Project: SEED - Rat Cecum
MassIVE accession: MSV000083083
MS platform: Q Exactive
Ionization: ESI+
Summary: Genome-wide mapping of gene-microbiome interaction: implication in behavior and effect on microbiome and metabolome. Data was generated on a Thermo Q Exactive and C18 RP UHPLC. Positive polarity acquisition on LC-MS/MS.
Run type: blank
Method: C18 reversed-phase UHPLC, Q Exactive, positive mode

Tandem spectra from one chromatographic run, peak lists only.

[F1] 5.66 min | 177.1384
177.1381 999
134.0963 103

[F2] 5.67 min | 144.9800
121.9660 999
62.9294 195
103.9554 142
144.9820 46

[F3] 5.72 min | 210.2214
210.2213 999
151.0471 180
152.0061 44
125.0681 39
95.0855 37
170.0307 27
185.1137 25

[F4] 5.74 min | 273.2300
273.2327 999
224.2287 49
62.0915 42

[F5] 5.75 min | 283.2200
283.2171 999
89.0598 52
268.9205 44
150.1160 38
233.8182 36

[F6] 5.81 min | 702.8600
226.9513 999
158.9639 736
90.9766 718
362.9272 112
494.1794 25
227.9549 23

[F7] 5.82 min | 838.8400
226.9513 999
158.9640 631
90.9765 515
362.9262 142
430.9134 84
294.9381 36

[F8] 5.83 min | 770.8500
226.9514 999
158.9640 586
90.9766 540
362.9261 142
430.9121 53
294.9378 31

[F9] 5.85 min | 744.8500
200.9519 999
64.9777 661
336.9257 254
158.9636 42
226.9512 41
354.6552 30
69.0727 25

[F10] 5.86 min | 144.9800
121.9660 999
103.9555 284
62.9294 228
144.9819 31

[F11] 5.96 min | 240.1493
240.1500 999
90.9767 184
236.8864 33
154.1880 33
58.0655 29
147.1187 27

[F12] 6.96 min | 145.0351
122.0191 999
84.9597 116
121.9661 103
97.0075 64
104.0085 29

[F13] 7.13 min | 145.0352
122.0191 999
121.9661 126
84.9597 124
97.0075 78
104.0085 36
78.9972 26

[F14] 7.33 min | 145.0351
122.0191 999
121.9661 119
84.9597 111
97.0076 83
104.0084 32
102.9703 23
78.9972 21

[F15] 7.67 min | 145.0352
122.0191 999
84.9598 166
97.0075 101
121.9661 98
78.9972 28
104.0086 27
102.9702 24

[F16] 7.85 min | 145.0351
122.0191 999
84.9596 130
121.9661 112
97.0074 73
104.0085 31
62.9293 21

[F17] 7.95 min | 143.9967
84.9597 999
122.0191 689
120.0235 366
102.9702 194
97.0076 128
121.9661 80
120.9807 48
78.9972 42
102.0130 38
56.9652 31

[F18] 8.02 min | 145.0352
122.0192 999
84.9598 151
121.9661 106
97.0076 87
104.0083 40
62.9293 25
102.9701 21

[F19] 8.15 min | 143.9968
84.9597 999
122.0192 654
120.0235 428
97.0075 166
102.9701 145
121.9661 94
120.9806 62
102.0130 47
78.9972 38

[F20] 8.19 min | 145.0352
122.0192 999
84.9598 142
121.9661 120
97.0075 98
104.0088 36
78.9972 30
102.9701 24
145.0352 22
62.9295 21

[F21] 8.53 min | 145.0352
122.0192 999
84.9598 134
121.9661 120
97.0075 77
104.0087 31
102.9703 27

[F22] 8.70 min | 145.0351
122.0192 999
84.9597 146
121.9661 117
97.0075 72
104.0088 37
78.9972 25
145.0349 23
62.9295 22
60.9868 21

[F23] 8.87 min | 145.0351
122.0191 999
84.9598 143
121.9661 132
97.0077 78
104.0086 33
102.9703 30
78.9971 20

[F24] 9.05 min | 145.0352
122.0191 999
84.9597 151
121.9660 112
97.0076 77
104.0084 27
102.9703 23

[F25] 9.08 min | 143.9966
84.9597 999
122.0191 685
120.0234 376
102.9701 168
97.0076 122
121.9660 112
120.9809 49
102.0130 32

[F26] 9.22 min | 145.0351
122.0191 999
84.9597 122
121.9661 121
97.0076 75
104.0087 35
62.9295 21
145.0349 20

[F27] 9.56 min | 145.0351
122.0190 999
84.9597 153
121.9659 123
97.0075 76
104.0084 33
62.9293 26
102.9699 22
78.9971 21

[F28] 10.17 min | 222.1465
222.1465 999
157.9722 111
156.9683 95
162.1281 89
163.1117 84
69.0244 60
163.0400 60
115.0862 55
56.9624 50
51.9843 47

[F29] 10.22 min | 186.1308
163.1146 999
93.0365 569
79.0211 547
95.0159 441
61.0108 396
145.1046 236
186.1285 229
122.9649 216
75.0264 209
62.9902 133
107.0522 127
77.0054 76
88.0215 54
181.1247 49
74.0966 49
117.9595 45
121.9669 42
145.9805 39
83.0859 38
89.0424 37
121.0681 35
71.0858 33

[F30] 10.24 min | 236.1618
236.1617 999
90.9766 124
196.0051 24
221.8275 24
179.1077 23
159.9262 21
120.9984 20
50.0449 16

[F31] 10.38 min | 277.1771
277.1763 999
90.9768 250

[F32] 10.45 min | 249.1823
249.1817 999
190.1605 88
93.0701 77
83.9583 65

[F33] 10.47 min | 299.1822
299.1820 999
253.1763 116
171.0569 29
235.2530 29

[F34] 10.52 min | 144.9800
121.9660 999
62.9294 188
103.9554 134
144.9820 40

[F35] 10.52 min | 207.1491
115.9640 999
207.1494 468
133.9745 263
148.1120 148
184.0010 108
165.9904 68
116.9719 39
108.0809 20

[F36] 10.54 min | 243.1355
243.1352 999
203.9845 56
215.9395 46

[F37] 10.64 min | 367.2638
367.2626 999
191.0249 81
147.1999 76
224.1384 72
70.2769 71
67.3273 70
79.7510 66
131.2915 65
50.3834 60
55.6217 55

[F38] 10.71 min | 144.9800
121.9660 999
62.9294 181
103.9554 131
144.9820 44

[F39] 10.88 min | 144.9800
121.9660 999
62.9294 173
103.9555 129
144.9820 40

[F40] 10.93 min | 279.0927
279.0926 999
149.0238 375
219.0570 135
162.0462 68
183.1608 54
55.0593 53

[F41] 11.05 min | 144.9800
121.9660 999
62.9294 182
103.9555 125
144.9820 46

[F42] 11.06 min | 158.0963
158.0963 999
117.9596 182
102.0915 178
76.9332 67
57.0704 46

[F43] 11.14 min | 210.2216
210.2211 999
128.9505 623
168.0767 435
146.9610 351
152.0065 295
119.9574 113
198.9332 64
86.9340 62
118.9595 61

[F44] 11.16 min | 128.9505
88.0756 999
69.0700 449
87.0189 248
70.0653 143

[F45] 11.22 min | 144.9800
121.9660 999
62.9294 177
103.9554 122
144.9820 48

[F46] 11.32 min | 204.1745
204.1745 999
113.9637 340
131.9743 155
176.9410 32
159.2056 30
160.1104 30
134.0972 29
117.9907 27
98.0901 25
95.9689 24

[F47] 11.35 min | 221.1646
221.1650 999
162.1274 298
156.9697 294
138.9589 60
55.0434 40
116.0952 37
209.9566 37
150.8490 36
146.9343 34
55.0327 34

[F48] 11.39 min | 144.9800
121.9660 999
62.9293 189
103.9554 150
144.9821 48

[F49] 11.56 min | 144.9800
121.9660 999
62.9294 222
103.9555 133
144.9822 47

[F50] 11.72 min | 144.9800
121.9660 999
62.9294 182
103.9555 114
144.9818 49

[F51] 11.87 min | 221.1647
221.1648 999
162.1278 371
156.9698 147
200.0813 65
138.9599 64
160.8317 60
130.9669 58
97.9808 53
82.9874 52
53.0464 49

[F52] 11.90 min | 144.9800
121.9661 999
62.9294 196
103.9555 134
144.9823 51
